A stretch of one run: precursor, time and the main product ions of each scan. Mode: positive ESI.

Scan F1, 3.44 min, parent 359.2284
83.0504:15 84.0355:12 84.0700:7 86.0873:22 101.0624:7 110.0638:15 129.0568:8 129.0959:13 132.0961:14 136.0702:11 138.0851:32 155.1110:16 182.1249:77 183.1091:100 184.1113:7 200.1363:25 210.1199:7 228.1322:10

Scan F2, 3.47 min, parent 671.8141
86.0861:21 110.0642:27 147.0702:20 157.0559:42 157.1296:21 175.0665:39 183.0732:14 223.1513:14 228.0953:100 229.1162:21 244.0925:16 246.1055:50 247.1089:18 262.1015:15 300.1575:16 359.1894:15 512.2495:27 610.2573:16

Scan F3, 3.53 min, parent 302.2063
84.0340:7 84.0712:11 86.0870:17 110.0634:11 120.0726:6 129.0944:13 143.1115:100 144.1142:7 183.1170:3 231.1653:8

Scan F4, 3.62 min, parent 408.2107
84.0341:26 86.0871:55 102.0471:17 120.0735:21 129.0592:16 129.0954:16 130.0436:100 136.0694:65 147.0707:45 171.1068:22 181.0922:23 185.0882:23 197.1243:81 198.1243:16 213.0841:23 215.1362:45 225.1205:18 296.1238:17

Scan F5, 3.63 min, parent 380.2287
84.0711:53 86.0879:23 110.0645:15 115.0789:10 120.0739:32 129.0961:100 130.0985:8 136.0698:30 175.0825:8 185.1001:22 195.1089:15 211.1519:8 223.1040:17 237.1304:50 254.1591:36 272.1682:12 325.2334:8 371.2420:17

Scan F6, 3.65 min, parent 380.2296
84.0706:39 86.0872:10 113.0633:12 115.0775:9 120.0741:28 129.0956:82 132.0975:12 136.0693:100 166.0833:11 173.1224:13 195.1097:12 200.0667:11 211.1513:15 223.1052:14 237.1318:30 254.1570:21 272.1695:9 371.2401:17

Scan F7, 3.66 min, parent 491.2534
86.0878:71 129.0955:17 136.0699:10 150.0524:55 159.0713:11 167.0766:43 183.1084:11 185.1607:100 186.1658:15 201.1202:30 213.0835:37 213.1562:37 215.0815:11 229.1143:35 243.0770:11 261.0882:99 262.0910:11 279.1000:16

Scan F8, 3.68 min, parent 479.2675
84.0713:23 86.0871:55 120.0739:16 129.0954:100 130.1014:11 132.0954:17 136.0698:22 159.1070:11 169.0930:11 173.1229:17 187.1031:19 201.1186:11 226.1519:55 228.1327:16 297.1929:13 315.1656:13 412.2196:36 413.2186:11

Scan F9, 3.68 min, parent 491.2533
84.0718:15 86.0874:100 102.0457:15 120.0735:18 129.0957:34 136.0696:23 150.0527:39 167.0768:31 183.1112:19 185.1604:88 186.1182:15 201.1194:40 213.0866:27 213.1566:41 215.1336:18 229.1157:20 261.0879:61 279.0962:16

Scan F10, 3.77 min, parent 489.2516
86.0873:33 102.0473:17 110.0634:15 120.0736:100 129.0959:23 132.0957:14 136.0700:32 166.0811:15 173.0858:17 173.1220:18 181.0953:19 199.1026:18 201.1188:22 215.1008:17 216.0959:15 219.1465:54 226.0818:23 247.1420:25

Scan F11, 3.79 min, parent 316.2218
84.0716:16 86.0871:100 87.0919:5 102.0460:3 110.0638:5 120.0741:11 129.0963:19 130.0565:3 132.0955:25 136.0691:3 157.1278:72 158.1337:9 175.1164:4 183.1072:3 185.1230:6 201.1178:3 203.1348:13 215.1307:3

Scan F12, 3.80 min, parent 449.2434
84.0703:8 86.0872:100 102.0471:14 120.0735:45 129.0963:36 136.0713:15 150.0524:22 159.0720:11 159.1079:22 166.0813:8 169.0916:22 173.1245:93 174.1276:17 187.1037:27 199.1744:8 201.1198:30 263.1407:33 282.1821:18

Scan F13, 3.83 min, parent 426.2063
84.0703:5 86.0868:16 91.0462:3 102.0477:3 104.0448:5 110.0627:4 119.0413:4 120.0736:21 129.0961:10 136.0690:100 137.0729:13 143.1098:2 150.0545:5 166.0816:4 188.0704:3 233.0891:3 249.1580:17 263.1397:4

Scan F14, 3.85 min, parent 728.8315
136.0697:38 145.0564:60 185.0887:54 202.0786:59 257.1223:29 285.1175:68 306.1602:78 368.1558:67 380.1939:37 386.1685:100 404.1728:33 423.2012:36 459.2200:30 492.2238:66 499.1977:52 517.2095:69 628.3433:53 698.2794:45

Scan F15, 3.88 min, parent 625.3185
393.9707:3 455.9876:2 475.9936:3 477.9899:5 540.0063:12 541.0071:2 558.0165:4 622.0283:100 623.0316:26

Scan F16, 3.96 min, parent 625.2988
120.0735:3 136.0695:4 165.0974:2 185.0885:2 350.1693:5 393.9695:3 413.9785:2 415.9718:2 455.9868:2 475.9934:3 477.9896:6 540.0067:13 541.0092:3 558.0175:4 622.0289:100 623.0314:26

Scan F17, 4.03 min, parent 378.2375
84.0708:5 86.0869:100 87.0899:12 104.0455:13 110.0638:11 120.0735:61 124.1063:10 129.0952:12 136.0686:6 166.0799:13 169.1302:19 172.1104:31 176.1023:22 185.1610:62 186.1621:6 217.1337:33 263.1413:5 279.1683:6

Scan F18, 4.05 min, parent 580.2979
86.0876:18 120.0738:34 129.0963:15 136.0699:13 166.0810:35 169.0925:11 171.1454:77 172.1485:14 187.1038:27 199.1404:100 200.1446:15 201.1192:13 215.1000:41 221.1240:13 281.1111:38 284.1213:13 302.1353:21 380.1845:14

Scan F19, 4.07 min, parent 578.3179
86.0875:13 120.0743:19 129.0947:9 136.0691:10 166.0817:29 167.0857:7 171.1445:100 172.1480:8 187.1046:19 199.1406:89 200.1421:12 215.1018:26 216.1035:5 246.0727:6 281.1113:32 282.1154:6 298.2112:6 380.1788:9

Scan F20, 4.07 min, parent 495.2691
84.0352:10 86.0870:43 115.0787:11 120.0742:18 129.0957:13 132.0948:15 136.0692:100 137.0729:12 155.0768:20 172.1044:21 201.0828:12 226.1157:31 235.1416:54 258.1067:17 263.1375:34 266.1096:10 283.1383:21 394.1720:11

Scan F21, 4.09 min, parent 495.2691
84.0348:11 86.0875:41 110.0649:10 115.0790:15 120.0739:24 129.0959:14 132.0950:13 136.0692:100 137.0725:10 155.0773:17 172.1035:10 186.1210:10 201.0831:9 201.1183:8 226.1176:15 235.1414:33 263.1380:24 283.1389:20

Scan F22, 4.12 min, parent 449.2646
86.0874:39 91.0453:9 110.0639:16 120.0731:14 129.0960:9 136.0694:100 137.0721:12 143.1121:16 157.1277:15 166.0561:12 171.1062:8 175.0854:12 203.0814:13 207.1157:18 209.0988:9 235.1155:54 306.1559:12 419.2385:8

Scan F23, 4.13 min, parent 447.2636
86.0869:30 110.0639:20 119.0424:10 120.0732:8 129.0968:10 136.0697:100 137.0730:9 143.1132:10 157.1284:9 166.0564:12 171.1075:8 175.0867:8 203.0817:10 207.1132:22 209.1013:14 235.1158:42 306.1538:14 348.2018:10

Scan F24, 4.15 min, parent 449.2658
86.0874:32 110.0633:22 120.0736:15 130.0583:37 132.0741:16 132.0956:13 136.0701:100 143.1124:18 157.1282:12 159.0862:62 170.0555:39 171.1077:14 185.1243:13 207.1140:21 209.0987:17 216.0985:29 235.1152:55 306.1545:13

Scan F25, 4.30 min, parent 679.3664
86.0877:29 120.0740:23 129.0962:21 143.1116:16 171.1094:19 201.1187:55 211.1414:16 229.1158:100 249.1214:23 272.1591:15 277.1149:17 324.1892:23 334.1405:55 342.2018:58 343.2051:16 413.2351:51 414.2426:16 512.3080:21

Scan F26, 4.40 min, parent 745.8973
86.0871:8 120.0737:24 129.0960:18 166.0812:9 171.1082:12 199.1028:9 201.1200:100 202.1237:12 226.1521:37 229.1158:72 230.1195:10 325.2242:14 358.1598:47 359.1586:11 384.1883:11 490.3024:23 497.2759:16 644.3255:8

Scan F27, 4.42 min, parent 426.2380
84.0345:4 84.0725:5 86.0866:13 103.0475:4 110.0645:8 120.0735:100 121.0777:13 129.0960:15 130.0444:4 136.0715:9 211.1437:3 233.1625:10 234.1661:3 251.1452:3 267.1504:9 279.1709:4

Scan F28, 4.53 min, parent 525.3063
86.0870:40 87.0915:7 110.0643:3 120.0734:100 121.0762:7 129.0941:8 166.0793:7 173.1254:4 201.1163:4 217.1301:6 219.1461:94 220.1520:11 233.1634:31 247.1406:63 248.1454:12 261.1607:11 279.1691:23 360.2309:3

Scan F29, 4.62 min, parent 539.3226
86.0866:42 102.0463:6 110.0634:18 116.0635:6 120.0737:69 121.0789:7 129.0956:19 136.0691:20 166.0804:10 201.1210:6 217.0793:5 233.1619:100 234.1654:20 235.1370:6 261.1575:65 262.1602:7 263.1358:7 279.1692:30

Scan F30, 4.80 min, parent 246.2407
88.0668:13 102.0854:2 106.0770:8 202.2121:3 228.2299:25 246.2408:100

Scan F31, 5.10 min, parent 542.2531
86.0877:1 110.0636:1 120.0765:1 129.0949:2 136.0673:1 159.0836:1 184.0669:2 187.0992:1 201.1199:2 542.2526:100

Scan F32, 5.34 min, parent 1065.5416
522.2966:3 544.2685:74 545.2718:26 546.2733:7 1063.5314:3 1065.5442:100

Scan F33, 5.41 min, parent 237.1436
91.0451:3 106.0569:3 107.0651:5 108.0738:3 109.0574:12 109.0928:4 119.0791:5 121.0813:6 136.1059:23 137.0905:5 137.1095:4 148.0707:14 149.0760:4 150.1229:5 178.1184:100 179.1228:10

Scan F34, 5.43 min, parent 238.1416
91.0447:4 94.0560:4 109.0569:11 110.0620:2 119.0783:6 120.0788:3 136.1058:25 137.0894:4 137.1075:5 148.0694:11 149.0756:2 150.1228:6 178.1183:100 179.1217:9 238.1433:10

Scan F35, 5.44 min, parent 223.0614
190.9978:80 191.9942:17 195.1113:20 207.0301:93 208.0255:18 209.0086:100 210.0081:15 211.0071:18

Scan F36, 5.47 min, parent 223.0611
133.0090:11 151.0188:14 190.9971:57 207.0284:60 208.0305:14 209.0082:100 210.0090:11 211.0063:18

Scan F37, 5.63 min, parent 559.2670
142.9330:20 144.9279:1 184.0686:5 375.2428:1 557.2556:1 559.2676:100

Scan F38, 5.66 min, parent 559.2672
86.0878:1 129.0993:1 142.9329:16 144.9299:1 184.0721:2 557.2488:1 559.2672:100

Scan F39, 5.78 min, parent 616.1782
86.0880:6 134.9972:4 331.9549:4 351.9629:4 393.9731:4 413.9780:11 455.9915:5 475.9946:6 477.9904:9 540.0021:15 557.1620:40 558.0176:7 558.1744:13 560.2766:6 614.1754:11 616.1748:100

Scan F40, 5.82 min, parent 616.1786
290.9282:4 331.9539:8 393.9743:6 415.9673:4 475.9888:9 477.9873:5 498.1507:4 540.0055:23 557.1613:35 558.0113:6 558.1593:10 559.2687:4 614.1893:7 616.1772:100

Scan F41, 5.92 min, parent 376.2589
125.0637:3 126.0482:2 208.1407:5 209.1252:21 210.1081:2 210.1264:2 218.1268:9 219.1121:2 275.1739:15 276.1778:2 292.2012:31 293.1861:17 294.1898:3 302.1852:38 303.1884:6 343.2254:1 358.2456:3 376.2591:100

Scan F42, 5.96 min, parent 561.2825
142.9334:16 146.9763:2 160.9427:1 381.2452:1 505.2359:1 559.2684:1 561.2835:100

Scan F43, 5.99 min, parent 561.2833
142.9327:13 144.9310:1 146.9772:1 160.9440:1 505.2346:1 561.2834:100

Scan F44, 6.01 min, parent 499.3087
109.0937:11 135.1110:11 145.0961:7 147.1108:12 149.1272:13 161.1282:12 163.1436:10 175.1435:10 184.0694:30 189.1596:7 201.1614:18 203.1761:9 215.1765:20 243.2088:9 257.2252:8 319.2639:11 401.3412:100 402.3424:31

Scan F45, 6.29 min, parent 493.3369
86.0850:8 104.0977:12 124.9905:6 184.0692:100 239.2319:8 311.2602:7 313.2741:13 476.3115:5

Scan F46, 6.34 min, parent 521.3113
104.0989:20 120.9564:5 124.9915:5 184.0695:100 185.0712:6 313.2683:8 337.2702:5 383.2591:6 441.3272:5 459.2451:9 460.2550:5 481.2276:5 519.3271:5 521.3051:4

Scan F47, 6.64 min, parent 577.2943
124.9317:9 134.9960:7 167.9747:14 184.0695:11 185.9893:14 198.9718:25 351.2492:6 401.2717:11 459.2426:10 483.1915:15 513.2407:9 514.2323:6 531.2481:5 574.2867:37 575.2449:6 575.2892:20 577.2980:100

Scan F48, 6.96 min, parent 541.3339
104.0975:7 134.9947:6 142.9337:8 184.0696:7 200.9497:10 485.2620:3 541.3356:100

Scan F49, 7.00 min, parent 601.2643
134.9973:1 184.0709:1 198.9648:1 200.9457:2 221.1521:1 270.9831:5 288.9960:4 290.9951:1 339.2901:3 345.0236:6 541.3391:2 545.2978:1 599.3306:1 601.2632:100

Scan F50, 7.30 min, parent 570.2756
124.9319:10 134.9942:4 158.9598:5 198.9678:3 368.3506:5 449.2420:5 465.2344:100 466.2397:25 467.2415:5 483.2457:99 484.2490:27 485.2555:5 510.3001:5 513.2998:6 570.2833:11

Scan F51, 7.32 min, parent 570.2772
124.9343:4 184.0704:5 465.2356:100 466.2401:29 467.2387:4 483.2452:75 484.2498:26 485.2530:3 510.2895:8 513.2955:5 570.2822:5

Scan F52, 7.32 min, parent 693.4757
184.0711:4 226.9493:2 514.4599:8 638.4484:3 693.4760:100

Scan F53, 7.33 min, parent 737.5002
184.0695:60 185.0737:6 200.9490:5 737.5043:100

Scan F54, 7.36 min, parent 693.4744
184.0673:9 185.0708:3 216.9210:4 218.9155:3 226.9492:7 514.4594:20 638.4528:9 693.4758:100

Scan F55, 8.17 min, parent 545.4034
184.0710:10 294.8644:3 545.4025:100

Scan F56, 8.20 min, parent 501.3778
158.9574:13 184.8834:5 226.9509:9 252.8767:5 501.3758:100

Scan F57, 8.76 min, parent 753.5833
146.9762:10 184.0693:100 185.0713:5 216.9203:3 226.9462:4 361.2724:3 387.2925:6 388.2919:4 549.4861:4 570.5238:26 571.4680:8 571.5193:8 572.4634:3 572.5293:3 694.5146:20 695.4695:10 695.5152:7 753.5886:15

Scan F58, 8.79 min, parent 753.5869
86.0884:5 146.9760:22 184.0692:100 185.0723:5 361.2769:3 387.2867:6 388.2930:4 392.2898:3 540.4803:3 549.4863:3 570.5223:21 571.4703:10 571.5237:8 572.5303:3 694.5153:15 695.4666:8 695.5168:7 753.5878:13

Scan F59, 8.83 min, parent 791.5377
146.9756:11 184.0693:100 185.0720:7 540.4766:10 541.4791:5 607.5023:4 651.5392:11 652.5342:6 664.4663:16 665.4702:7 723.5436:16 724.5415:10 725.5531:3 729.4816:11 730.4872:6 731.4959:6 732.5010:5 788.5483:4

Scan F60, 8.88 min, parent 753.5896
146.9766:11 184.0693:100 185.0728:5 359.2564:3 361.2761:2 387.2877:5 549.4880:2 570.5250:14 571.4704:3 571.5289:7 651.5048:4 694.5145:14 695.4631:3 695.5151:6 696.5215:3 753.5880:8

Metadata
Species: Kyphosus hawaiiensis
Instrument: maXis
Preparation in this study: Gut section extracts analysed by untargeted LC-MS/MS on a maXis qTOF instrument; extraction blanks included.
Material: stomach
Setting: farmed
Treatment: mixed Sargassum and Gracilaria diet
Dataset: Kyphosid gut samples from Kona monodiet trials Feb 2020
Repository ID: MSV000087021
